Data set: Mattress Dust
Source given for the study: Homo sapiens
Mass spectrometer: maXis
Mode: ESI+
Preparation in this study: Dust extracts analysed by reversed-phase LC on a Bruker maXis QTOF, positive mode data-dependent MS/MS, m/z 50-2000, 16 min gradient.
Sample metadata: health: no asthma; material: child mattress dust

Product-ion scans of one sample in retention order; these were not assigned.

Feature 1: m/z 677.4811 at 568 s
very strong	677.481
weak	133.084

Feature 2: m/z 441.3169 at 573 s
very strong	441.317
medium	311.291	439.295

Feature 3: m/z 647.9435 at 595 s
very strong	133.088	144.076	166.090	177.111	188.101	333.191

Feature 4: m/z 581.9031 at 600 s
very strong	283.261
strong	284.265
medium	133.085	144.075	177.110	188.102	199.131	311.293	421.232

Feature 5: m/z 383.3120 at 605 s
very strong	212.236	383.311
medium	198.220	213.239	216.226	366.408	368.386
weak	367.413

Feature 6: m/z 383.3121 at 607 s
very strong	212.236	383.312
strong	213.238
medium	216.230	338.380	366.406	368.385

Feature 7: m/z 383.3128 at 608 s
very strong	383.312
strong	212.236
medium	213.238	368.390
weak	216.231	338.379	367.408

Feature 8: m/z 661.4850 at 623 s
very strong	661.486

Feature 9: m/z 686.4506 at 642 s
very strong	686.450
medium	133.087	134.088	144.075	166.091	177.112	188.103	507.287

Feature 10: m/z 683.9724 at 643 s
very strong	133.084	166.089	177.111	188.104
strong	144.076	221.136	377.215	419.244	421.245

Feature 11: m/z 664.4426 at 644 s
very strong	664.435
medium	133.085	144.075	166.090	177.112	188.104	377.212	421.238

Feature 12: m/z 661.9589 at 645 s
very strong	133.085	144.076	659.467
strong	131.067	155.096	166.086	177.110	188.100	210.119	221.140	333.189	334.193	377.208	421.242
medium	102.063	232.129	657.343

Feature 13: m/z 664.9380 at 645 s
very strong	664.938
medium	144.076	177.111	377.212

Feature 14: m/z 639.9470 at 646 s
very strong	133.085	144.075	166.088	177.110	188.098	377.215	499.359
strong	102.067	210.118	333.186	422.239	485.339	613.337

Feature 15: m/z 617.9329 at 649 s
very strong	133.086	615.444
strong	124.077	144.076	177.109	188.100	421.237
medium	481.259	613.332

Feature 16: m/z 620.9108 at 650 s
very strong	620.911
medium	133.084	144.075	177.113

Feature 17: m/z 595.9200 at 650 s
very strong	133.085	144.075	177.111
strong	166.090	188.100	210.114	221.134	377.217	421.235	469.354

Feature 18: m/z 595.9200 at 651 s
very strong	133.086	177.112
strong	124.080	144.075	188.106	421.236

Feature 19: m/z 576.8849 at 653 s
very strong	576.883
medium	133.085	144.075	177.112	421.242	569.310

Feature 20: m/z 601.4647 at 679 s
very strong	601.465
weak	599.443

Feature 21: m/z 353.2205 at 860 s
very strong	148.086	230.140
medium	124.086	172.085	231.141
